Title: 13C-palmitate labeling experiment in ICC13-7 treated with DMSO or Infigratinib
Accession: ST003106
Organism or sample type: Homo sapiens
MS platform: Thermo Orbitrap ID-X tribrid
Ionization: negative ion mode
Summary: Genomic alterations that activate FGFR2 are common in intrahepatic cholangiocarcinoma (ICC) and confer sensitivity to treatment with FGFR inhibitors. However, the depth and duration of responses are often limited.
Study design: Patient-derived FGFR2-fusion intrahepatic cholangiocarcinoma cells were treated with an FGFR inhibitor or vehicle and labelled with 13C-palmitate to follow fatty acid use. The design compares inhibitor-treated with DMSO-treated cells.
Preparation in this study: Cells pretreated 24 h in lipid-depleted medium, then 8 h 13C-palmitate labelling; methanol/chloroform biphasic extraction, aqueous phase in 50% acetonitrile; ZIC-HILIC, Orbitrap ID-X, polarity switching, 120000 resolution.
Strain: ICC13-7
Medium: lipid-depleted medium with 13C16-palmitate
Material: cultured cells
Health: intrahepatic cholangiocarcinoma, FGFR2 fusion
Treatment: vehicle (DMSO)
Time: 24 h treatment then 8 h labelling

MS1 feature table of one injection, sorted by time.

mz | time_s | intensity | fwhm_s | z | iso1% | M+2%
202.079 | 25 | 7.4e4 | 21 | - | - | -
134.895 | 68 | 1.2e6 | 5 | - | - | -
100.986 | 68 | 6.9e5 | 7 | - | - | -
135.945 | 68 | 3.8e5 | 12 | 1 | 3 | -
124.984 | 68 | 1.1e5 | 4 | - | - | -
165.935 | 68 | 8.1e4 | 4 | - | - | -
134.895 | 68 | 4.8e5 | 4 | - | - | -
134.895 | 70 | 1.2e6 | 5 | - | - | -
161.914 | 70 | 1.2e6 | 5 | - | - | -
76.970 | 70 | 1.0e6 | 7 | - | - | -
115.921 | 70 | 1.3e5 | 6 | 1 | 2 | -
162.914 | 70 | 1.2e5 | 5 | 1 | 8 | 2
122.967 | 71 | 2.0e5 | 10 | - | - | -
117.929 | 73 | 3.0e5 | 7 | - | - | -
114.934 | 73 | 1.2e5 | 7 | - | - | -
122.967 | 73 | 2.2e5 | 14 | - | - | -
141.924 | 73 | 1.9e5 | 10 | 1 | 1 | -
134.895 | 75 | 1.1e6 | 5 | - | - | -
100.986 | 75 | 4.8e5 | 19 | - | - | -
134.895 | 76 | 6.3e5 | 6 | 1 | 1 | 64
117.929 | 76 | 3.4e5 | 10 | - | - | -
144.975 | 76 | 1.1e5 | 10 | - | - | -
162.914 | 76 | 7.6e4 | 6 | - | - | -
134.895 | 77 | 1.3e6 | 7 | 1 | 0 | 32
175.043 | 78 | 6.9e5 | 15 | 1 | 5 | -
141.924 | 78 | 1.9e5 | 10 | - | - | -
117.929 | 78 | 1.8e5 | 5 | - | - | -
135.895 | 78 | 1.3e5 | 12 | 1 | 6 | -
134.895 | 80 | 1.4e6 | 5 | 1 | 0 | 35
76.970 | 80 | 1.2e6 | 10 | - | - | -
117.929 | 80 | 3.5e5 | 7 | - | - | -
135.945 | 80 | 2.8e5 | 14 | - | - | -
114.934 | 80 | 1.5e5 | 5 | - | - | -
99.926 | 80 | 1.4e5 | 17 | - | - | -
116.928 | 81 | 1.3e6 | 5 | 1 | 0 | 7
146.966 | 81 | 3.2e5 | 8 | - | - | -
161.914 | 81 | 2.5e5 | 10 | - | - | -
134.895 | 82 | 1.4e6 | 8 | - | - | -
212.075 | 82 | 6.2e5 | 12 | - | - | -
146.966 | 82 | 4.9e5 | 7 | - | - | -
122.967 | 82 | 1.0e5 | 7 | - | - | -
96.977 | 82 | 7.8e4 | 19 | - | - | -
117.929 | 83 | 4.4e5 | 10 | - | - | -
114.934 | 83 | 1.7e5 | 7 | - | - | -
175.043 | 85 | 7.1e5 | 7 | 1 | 6 | 3
146.966 | 85 | 4.2e5 | 7 | - | - | -
134.895 | 85 | 8.0e5 | 3 | - | - | -
194.906 | 87 | 1.5e5 | 8 | - | - | -
233.046 | 87 | 8.4e4 | 22 | - | - | -
116.928 | 88 | 1.6e6 | 6 | 1 | 0 | 6
134.895 | 88 | 1.1e6 | 5 | 1 | 0 | 61
175.043 | 88 | 1.1e6 | 7 | 1 | 4 | 2
141.924 | 88 | 3.0e5 | 10 | - | - | -
76.970 | 89 | 1.5e6 | 15 | - | - | -
207.069 | 89 | 4.6e5 | 25 | - | - | -
117.929 | 89 | 4.3e5 | 7 | 1 | 11 | -
135.895 | 89 | 3.8e5 | 6 | - | - | -
135.945 | 89 | 2.2e5 | 12 | - | - | -
95.980 | 89 | 1.6e5 | 19 | - | - | -
137.892 | 89 | 1.4e5 | 6 | - | - | -
103.040 | 89 | 1.4e5 | 13 | - | - | -
132.900 | 89 | 1.4e5 | 17 | - | - | -
116.928 | 90 | 1.1e6 | 8 | - | - | -
117.929 | 90 | 2.9e5 | 10 | 1 | 16 | -
114.934 | 90 | 1.9e5 | 7 | - | - | -
141.924 | 90 | 1.4e5 | 7 | - | - | -
135.895 | 90 | 7.9e4 | 5 | - | - | -
137.941 | 92 | 1.8e5 | 10 | - | - | -
154.037 | 92 | 1.1e5 | 8 | - | - | -
160.936 | 92 | 1.1e5 | 3 | - | - | -
137.028 | 92 | 9.9e4 | 7 | - | - | -
136.892 | 93 | 4.8e5 | 5 | - | - | -
311.162 | 94 | 1.5e6 | 16 | - | - | -
317.139 | 94 | 1.3e6 | 13 | - | - | -
637.360 | 94 | 1.3e6 | 10 | - | - | -
373.169 | 94 | 9.5e5 | 13 | - | - | -
183.011 | 94 | 6.0e5 | 5 | - | - | -
311.157 | 94 | 5.0e5 | 10 | - | - | -
178.905 | 94 | 1.2e5 | 8 | - | - | -
134.895 | 95 | 4.1e5 | 8 | - | - | -
339.163 | 97 | 1.4e6 | 13 | - | - | -
77.793 | 97 | 1.4e6 | 13 | - | - | -
623.344 | 97 | 1.3e6 | 16 | 1 | 41 | -
77.792 | 97 | 1.3e6 | 16 | - | - | -
74.289 | 97 | 8.6e5 | 13 | - | - | -
134.895 | 97 | 6.8e5 | 8 | - | - | -
337.184 | 97 | 6.2e5 | 16 | - | - | -
81.296 | 97 | 5.5e5 | 16 | - | - | -
81.296 | 97 | 5.3e5 | 16 | - | - | -
78.043 | 97 | 3.1e5 | 11 | - | - | -
114.934 | 97 | 2.4e5 | 8 | - | - | -
161.914 | 97 | 2.0e5 | 5 | - | - | -
134.895 | 98 | 4.0e5 | 8 | - | - | -
269.122 | 100 | 1.3e6 | 11 | - | - | -
321.153 | 100 | 1.2e6 | 16 | - | - | -
311.132 | 100 | 1.2e6 | 13 | - | - | -
116.929 | 100 | 9.9e5 | 8 | - | - | -
249.150 | 100 | 8.4e5 | 18 | - | - | -
291.106 | 100 | 8.4e5 | 13 | - | - | -
74.288 | 100 | 7.9e5 | 13 | - | - | -
